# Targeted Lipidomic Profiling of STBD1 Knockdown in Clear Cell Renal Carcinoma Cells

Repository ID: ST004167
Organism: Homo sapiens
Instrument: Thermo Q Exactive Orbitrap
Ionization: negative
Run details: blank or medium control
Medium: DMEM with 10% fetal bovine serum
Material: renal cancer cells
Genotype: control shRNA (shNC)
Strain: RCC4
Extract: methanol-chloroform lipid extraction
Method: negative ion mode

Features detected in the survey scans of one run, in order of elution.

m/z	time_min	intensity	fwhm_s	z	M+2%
474.3628	5.53	5.4e4	8	-	-
677.4211	5.53	3.2e4	8	-	-
395.9086	5.53	1.7e4	16	-	-
227.1649	5.53	1.5e4	24	-	-
650.8686	5.56	9.0e4	13	-	-
399.1846	5.56	8.0e4	9	-	-
374.9067	5.56	6.1e4	17	-	-
328.9039	5.56	5.4e4	13	-	-
468.8970	5.56	4.7e4	9	-	-
532.8664	5.56	4.5e4	13	-	-
576.8644	5.56	4.5e4	13	-	-
398.8867	5.56	4.3e4	11	-	-
644.8516	5.56	3.9e4	11	-	-
511.8529	5.56	3.8e4	9	-	-
714.8435	5.56	3.8e4	11	-	-
375.8781	5.56	3.3e4	9	-	-
444.8914	5.56	3.2e4	14	-	-
458.8894	5.56	3.2e4	13	-	-
662.8265	5.56	2.9e4	13	-	-
526.8501	5.56	2.9e4	14	-	-
786.8437	5.56	2.8e4	24	-	-
640.8402	5.56	2.7e4	118	-	-
226.9659	5.56	2.7e4	9	-	-
666.8424	5.56	2.6e4	9	-	-
330.8993	5.56	2.5e4	14	-	-
312.2053	5.56	2.4e4	14	-	-
534.8617	5.56	2.4e4	16	-	-
361.1635	5.56	2.4e4	13	-	-
668.8415	5.56	2.2e4	16	-	-
736.8293	5.56	2.2e4	13	-	-
316.8970	5.56	2.1e4	14	-	-
424.9107	5.56	2.1e4	11	-	-
326.9036	5.56	2.0e4	13	-	-
404.8824	5.56	2.0e4	13	-	-
427.8587	5.56	2.0e4	13	-	-
243.1237	5.56	1.9e4	17	-	-
260.9161	5.56	1.8e4	13	-	-
562.8244	5.56	1.8e4	21	-	-
239.0925	5.56	1.7e4	19	-	-
228.1603	5.56	1.7e4	30	-	-
222.8778	5.56	1.6e4	14	-	-
220.1466	5.56	1.6e4	9	-	-
211.0973	5.56	1.5e4	48	-	-
535.8242	5.56	1.5e4	17	-	-
562.3877	5.56	1.4e4	8	-	-
289.8857	5.56	1.4e4	48	-	-
734.8298	5.56	1.3e4	16	-	-
264.0303	5.56	1.3e4	16	-	-
207.9310	5.56	1.3e4	22	-	-
499.3640	5.56	1.3e4	14	-	-
474.3101	5.56	1.2e4	13	-	-
359.2079	5.56	1.2e4	32	-	-
381.1952	5.58	8.5e4	9	1	-
460.1457	5.58	8.4e4	8	-	-
439.8887	5.58	8.1e4	9	-	-
656.8853	5.58	8.0e4	14	-	-
236.1052	5.58	7.5e4	11	-	-
578.8696	5.58	7.4e4	17	-	-
418.1587	5.58	7.3e4	8	-	-
239.9028	5.58	6.8e4	9	-	-
371.9011	5.58	6.5e4	11	-	-
457.1440	5.58	6.3e4	8	-	-
231.9313	5.58	6.1e4	9	-	-
322.9141	5.58	5.9e4	11	-	-
254.9265	5.58	5.9e4	11	-	-
394.8908	5.58	5.6e4	13	-	-
382.1819	5.58	5.5e4	9	-	-
440.8895	5.58	5.5e4	11	-	-
718.8557	5.58	5.3e4	11	-	-
221.1544	5.58	5.1e4	9	-	-
304.9143	5.58	5.1e4	9	-	-
390.9019	5.58	5.0e4	9	-	-
464.8788	5.58	5.0e4	13	-	-
507.8760	5.58	4.9e4	9	-	-
508.8766	5.58	4.8e4	13	-	-
362.9408	5.58	4.8e4	16	-	-
443.8655	5.58	4.8e4	9	-	-
430.9278	5.58	4.5e4	9	-	-
368.8896	5.58	4.3e4	17	-	-
600.8539	5.58	4.3e4	11	-	-
724.8727	5.58	3.9e4	17	-	-
572.8526	5.58	3.8e4	24	-	-
433.8745	5.58	3.7e4	9	-	-
400.9093	5.58	3.5e4	8	-	-
386.8624	5.58	3.5e4	13	-	-
254.9167	5.58	3.4e4	8	-	-
240.9285	5.58	3.4e4	11	-	-
536.8841	5.58	3.2e4	11	-	-
351.2519	5.58	3.0e4	8	-	-
294.9532	5.58	2.9e4	11	-	-
791.4876	5.58	2.9e4	17	1	-
604.8725	5.58	2.9e4	13	-	-
495.8465	5.58	2.8e4	9	-	-
285.9088	5.58	2.8e4	11	-	-
672.8594	5.58	2.7e4	8	-	-
296.8906	5.58	2.7e4	16	-	-
594.8381	5.58	2.6e4	11	-	-
598.8553	5.58	2.6e4	19	-	-
393.8939	5.58	2.5e4	9	-	-
203.0598	5.58	2.4e4	11	-	-
204.9400	5.58	2.4e4	11	-	-
526.8768	5.58	2.4e4	16	-	-
568.8401	5.58	2.3e4	16	1	-
579.8410	5.58	2.3e4	11	-	-
420.1556	5.58	2.2e4	8	-	-
538.1857	5.58	2.1e4	6	-	-
388.8586	5.58	2.1e4	21	-	-
628.8729	5.58	2.1e4	14	-	-
580.8670	5.58	2.1e4	19	-	-
322.9052	5.58	2.1e4	14	-	-
792.8607	5.58	2.0e4	26	-	-
782.8318	5.58	1.9e4	21	-	-
265.9508	5.58	1.9e4	17	-	-
225.1130	5.58	1.8e4	20	-	-
380.8730	5.58	1.8e4	30	-	-
269.1761	5.58	1.7e4	36	-	-
502.8501	5.58	1.7e4	19	-	-
232.9145	5.58	1.6e4	19	-	-
418.8305	5.58	1.6e4	16	-	-
233.9303	5.58	1.5e4	14	-	-
377.2732	5.58	1.5e4	24	-	-
202.9391	5.58	1.4e4	13	-	-
390.8909	5.58	1.4e4	8	-	-
730.8144	5.58	1.3e4	54	-	-
602.8493	5.58	1.3e4	19	-	-
306.9194	5.61	1.0e5	14	-	-
442.8946	5.61	9.8e4	14	-	-
325.2176	5.61	9.1e4	16	1	-
510.8820	5.61	7.0e4	62	-	-
504.8649	5.61	5.8e4	11	-	-
238.9316	5.61	5.1e4	30	-	-
365.8879	5.61	4.1e4	11	-	-
462.8792	5.61	4.0e4	11	-	-
225.8970	5.61	3.6e4	13	-	-
421.2269	5.61	3.5e4	11	-	-
646.8570	5.61	3.5e4	70	-	-
308.9164	5.61	3.5e4	13	-	-
501.8619	5.61	3.3e4	8	-	-
239.9491	5.61	3.2e4	10	-	-
530.8668	5.61	3.1e4	14	-	-
339.2333	5.61	2.9e4	30	-	-
1352.7695	5.61	2.9e4	10	1	-
300.9023	5.61	2.8e4	11	-	-
372.9019	5.61	2.8e4	13	-	-
708.8271	5.61	2.7e4	30	-	-
498.9149	5.61	2.6e4	17	-	-
512.8789	5.61	2.6e4	16	-	-
492.8979	5.61	2.5e4	13	-	-
636.8274	5.61	2.5e4	19	-	-
458.8630	5.61	2.4e4	11	-	-
776.8147	5.61	2.3e4	29	-	-
376.9039	5.61	2.3e4	24	-	-
500.8529	5.61	2.3e4	19	-	-
466.8741	5.61	2.1e4	13	-	-
548.8585	5.61	2.1e4	14	-	-
215.1650	5.61	2.0e4	14	-	-
338.1975	5.61	1.8e4	16	-	-
384.8624	5.61	1.8e4	13	-	-
402.8855	5.61	1.7e4	13	-	-
318.8749	5.61	1.6e4	16	-	-
335.8914	5.61	1.5e4	19	-	-
288.9365	5.61	1.5e4	19	-	-
692.8547	5.61	1.4e4	6	-	-
240.8706	5.61	1.4e4	19	-	-
560.8852	5.61	1.4e4	30	-	-
438.8743	5.61	1.4e4	19	-	-
312.8854	5.61	1.3e4	44	-	-
453.9411	5.61	1.2e4	9	-	-
459.8845	5.61	1.2e4	29	-	-
299.9605	5.61	1.1e4	19	-	-
497.8478	5.61	1.1e4	17	-	-
289.1297	5.61	1.0e4	40	-	-
412.1926	5.63	1.2e5	13	1	-
436.8775	5.63	4.0e4	22	-	-
381.2802	5.63	3.3e4	19	-	-
575.8635	5.63	2.5e4	11	-	-
370.8867	5.63	2.0e4	16	-	-
566.9027	5.63	2.0e4	22	-	-
260.8738	5.63	1.9e4	14	-	-
563.8339	5.63	1.7e4	13	-	-
321.2800	5.66	3.2e4	10	-	-
283.1706	5.66	2.4e4	24	-	-
608.3941	5.66	1.3e4	10	-	-
239.1652	5.66	1.2e4	42	-	-
212.9106	5.66	1.2e4	15	-	-
409.2055	5.69	2.9e4	8	-	-
1149.6904	5.72	1.8e4	10	-	-
658.8118	5.72	1.0e4	38	-	-
867.5191	5.74	4.0e4	19	-	-
590.8248	5.77	1.3e4	53	-	-
913.5834	5.79	4.1e4	10	1	-
843.5182	5.79	1.6e4	35	-	-
951.5765	5.82	1.0e5	8	1	49
961.6052	5.82	7.4e4	10	1	-
505.3331	5.85	1.0e5	8	1	-
619.3103	5.85	3.7e4	8	-	-
978.5953	5.85	2.2e4	6	1	-
522.3232	5.85	1.7e4	6	-	-
229.1081	5.85	1.2e4	57	-	-
471.3331	5.88	1.2e4	43	-	-
817.5033	5.93	2.3e4	22	1	-
734.8310	5.93	1.1e4	11	-	-
624.8668	5.93	1.1e4	83	-	-
1465.9674	6.01	1.0e4	21	-	-
352.9117	6.03	1.0e4	37	-	-
643.8506	6.06	1.1e4	33	-	-
743.4877	6.09	1.1e4	8	-	-
340.9405	6.14	2.0e4	82	1	-
248.9837	6.14	1.8e4	35	-	-
226.9625	6.14	1.6e4	17	-	-
459.3275	6.19	3.1e4	9	1	-
495.3040	6.19	1.6e4	6	-	-
548.8581	6.19	1.1e4	13	-	-
820.5717	6.22	3.4e4	13	1	-
243.9530	6.24	5.0e4	146	-	-
769.5029	6.24	2.3e4	22	-	-
209.0819	6.24	1.3e4	48	-	-
1365.9730	6.24	1.1e4	18	-	-
556.8788	6.24	1.1e4	53	-	-
704.8145	6.30	1.5e4	75	-	-
698.7990	6.30	1.3e4	27	-	-
494.8361	6.30	1.0e4	21	-	-
648.8546	6.33	1.1e4	41	-	-
855.5042	6.35	2.0e4	11	-	-
611.4090	6.35	1.7e4	6	-	-
846.5853	6.35	1.4e4	18	-	-
621.4378	6.35	1.3e4	6	-	-
495.8465	6.35	1.1e4	45	-	-
861.4904	6.40	1.7e4	24	-	-
693.4721	6.40	1.5e4	14	-	-
793.5035	6.43	1.0e5	22	-	-
796.5191	6.43	1.5e4	40	-	-
758.5348	6.46	1.4e4	17	-	-
881.5196	6.49	6.6e4	10	1	-
692.8547	6.49	1.2e4	32	-	-
225.1493	6.51	1.3e4	16	-	-
1023.4804	6.54	2.8e4	18	-	-
355.1585	6.54	1.7e4	26	-	-
240.8707	6.54	1.3e4	29	-	-
213.0148	6.54	1.1e4	16	-	-
434.8625	6.54	1.1e4	40	-	-
421.2271	6.54	1.0e4	39	-	-
1490.7607	6.56	8.3e4	8	1	-
719.4875	6.56	7.1e4	16	1	-
887.5065	6.56	7.0e4	21	1	-
794.5070	6.56	4.9e4	22	-	-
955.4938	6.56	3.6e4	19	-	-
1558.7480	6.56	2.9e4	6	-	-
862.4936	6.56	1.4e4	13	-	-
1235.9873	6.56	1.3e4	14	-	-
404.8822	6.56	1.2e4	13	-	-
285.9087	6.56	1.1e4	22	-	-
248.9542	6.56	1.1e4	63	-	-
299.2231	6.59	1.2e4	45	-	-
448.8608	6.59	1.0e4	34	-	-
257.2124	6.62	1.6e4	16	-	-
756.5191	6.62	1.3e4	13	-	-
485.3487	6.62	1.2e4	37	-	-
248.9867	6.64	2.3e4	64	-	-
1287.6822	6.67	7.8e4	8	1	28
1355.6691	6.67	5.4e4	7	1	-
652.4565	6.67	2.0e4	11	1	-
678.4722	6.67	1.7e4	13	-	-
210.0771	6.67	1.2e4	29	-	-
409.3116	6.70	4.4e4	6	-	-
309.2076	6.70	1.4e4	58	-	-
395.9087	6.70	1.2e4	27	-	-
889.5170	6.70	1.2e4	27	-	-
795.5166	6.73	2.6e4	43	-	-
956.4976	6.73	2.3e4	18	-	-
331.1768	6.73	1.3e4	18	-	-
1091.4686	6.73	1.2e4	14	-	-
813.4913	6.73	1.2e4	21	-	-
746.5067	6.75	3.1e4	24	1	-
1066.6542	6.78	3.5e4	6	1	-
605.8884	6.78	1.3e4	107	-	-
1265.9811	6.78	1.0e4	37	-	-
594.8400	6.81	1.3e4	42	-	-
250.9813	6.81	1.2e4	40	-	-
431.2595	6.81	1.1e4	46	-	-
745.5036	6.83	7.0e4	26	-	-
881.5191	6.83	6.4e4	8	1	-
787.5226	6.83	5.2e4	11	1	-
923.4978	6.83	2.1e4	8	-	-
850.8194	6.83	1.5e4	13	-	-
283.2281	6.83	1.4e4	27	-	-
781.4877	6.83	1.3e4	6	-	-
659.5152	6.83	1.3e4	8	-	-
709.5063	6.83	1.1e4	8	-	-
564.4039	6.86	7.5e4	8	1	-
855.5102	6.86	4.2e4	8	1	-
878.5853	6.86	3.9e4	6	-	-
377.2731	6.86	1.2e4	35	-	-
821.5301	6.89	6.7e4	43	1	29
655.4222	6.89	1.9e4	18	-	-
975.5210	6.91	1.8e4	6	-	-
229.1808	6.91	1.4e4	126	-	-
471.3330	6.94	1.2e4	27	-	-
556.8790	6.94	1.2e4	23	-	-
1424.7897	6.97	3.5e4	6	1	-
589.9014	6.97	1.5e4	30	-	-
217.1077	6.97	1.1e4	29	-	-
807.5034	6.99	7.9e4	14	1	-
790.4863	6.99	6.4e4	10	1	-
858.4737	6.99	3.5e4	11	1	-
248.9863	6.99	2.1e4	14	-	-
926.4624	6.99	2.1e4	11	-	-
327.2180	6.99	1.5e4	48	-	-
590.8249	6.99	1.3e4	22	-	-
1017.4997	7.02	2.6e4	6	-	-
253.1446	7.02	1.2e4	22	-	-
570.8376	7.02	1.1e4	30	-	-
712.4698	7.02	1.1e4	8	-	-
239.1651	7.02	1.1e4	16	-	-
527.8719	7.02	1.1e4	19	-	-
271.1555	7.02	1.0e4	58	-	-
813.5382	7.05	9.3e4	9	1	11
640.4253	7.05	6.5e4	8	1	-
881.5246	7.05	6.1e4	8	1	-
519.4199	7.05	5.5e4	6	-	-
562.3666	7.05	5.2e4	8	-	-
904.6006	7.05	4.9e4	8	-	-
411.2211	7.05	4.1e4	6	-	-
949.5123	7.05	3.1e4	8	-	-
201.1492	7.05	2.3e4	90	-	-
871.4968	7.05	1.6e4	6	-	-
806.4993	7.05	1.6e4	8	-	-
1397.2639	7.05	1.4e4	9	-	-
225.1493	7.05	1.4e4	42	-	-
506.8616	7.05	1.4e4	51	-	-
492.8981	7.05	1.3e4	31	-	-
712.8391	7.05	1.3e4	21	-	-
214.7829	7.05	1.2e4	111	-	-
352.9117	7.05	1.0e4	24	-	-
560.3688	7.07	4.6e4	8	1	-
1221.7103	7.07	4.3e4	6	-	-
634.8239	7.07	1.4e4	32	-	-
226.9662	7.07	1.2e4	29	-	-
643.8505	7.07	1.1e4	17	-	-
925.5071	7.10	4.0e4	8	-	-
848.5449	7.10	1.9e4	19	-	-
230.9556	7.10	1.5e4	71	-	-
666.8422	7.10	1.0e4	45	-	-
901.5077	7.12	3.2e4	15	1	-
680.4139	7.12	1.3e4	6	-	-
832.5145	7.15	2.8e4	16	-	-
269.1551	7.15	1.6e4	68	-	-
216.7804	7.15	1.2e4	34	-	-
255.1240	7.15	1.2e4	85	-	-
771.5188	7.18	6.7e4	24	1	-
1155.4825	7.18	3.6e4	6	-	-
1135.7073	7.18	2.7e4	6	-	-
884.4913	7.18	2.3e4	16	1	-
1087.4970	7.21	5.8e4	10	-	-
473.2831	7.21	3.8e4	11	1	-
918.5472	7.21	3.8e4	8	-	-
798.5327	7.21	3.3e4	21	1	-
1077.4657	7.21	3.1e4	5	-	-
487.3226	7.21	2.3e4	8	-	-
941.4925	7.21	2.1e4	8	1	-
214.1446	7.21	1.0e4	19	-	-
1019.5091	7.23	7.9e4	10	1	-
816.5015	7.23	4.1e4	16	1	-
401.9258	7.23	2.1e4	45	-	-
1365.9756	7.23	1.5e4	23	-	-
264.0303	7.23	1.3e4	32	-	-
595.8600	7.23	1.1e4	23	-	-
706.5037	7.26	8.4e4	6	1	47
732.4831	7.26	2.0e4	18	-	-
432.8654	7.26	1.7e4	53	-	-
952.4780	7.26	1.6e4	15	-	-
776.8151	7.26	1.5e4	13	-	-
459.8847	7.26	1.2e4	34	-	-
232.9146	7.26	1.1e4	56	-	-
977.5381	7.29	2.4e4	6	-	-
759.5179	7.29	2.2e4	19	1	-
789.5378	7.29	2.0e4	10	-	-
269.1759	7.29	1.3e4	19	-	-
721.5508	7.31	9.2e4	10	1	-
874.5624	7.31	1.8e4	11	-	-
760.4919	7.31	1.4e4	10	-	-
427.8590	7.31	1.3e4	13	-	-
366.8751	7.31	1.1e4	10	-	-
1119.7126	7.34	5.2e4	6	1	-
797.5342	7.34	3.3e4	27	-	-
875.4189	7.34	2.9e4	6	1	-
229.1807	7.34	1.4e4	36	-	-
704.8146	7.34	1.4e4	48	-	-
265.9508	7.34	1.2e4	79	-	-
860.5380	7.37	6.9e4	10	-	-
719.4880	7.37	3.2e4	11	1	-
758.4985	7.37	2.4e4	21	-	-
433.8752	7.37	1.3e4	34	-	-
995.5085	7.37	1.1e4	6	-	-
772.8017	7.37	1.0e4	13	-	-
589.9021	7.40	1.7e4	29	-	-
660.4617	7.40	1.4e4	11	-	-
434.8625	7.40	1.2e4	29	-	-
257.8192	7.42	1.9e4	45	-	-
379.9220	7.45	1.2e4	24	-	-
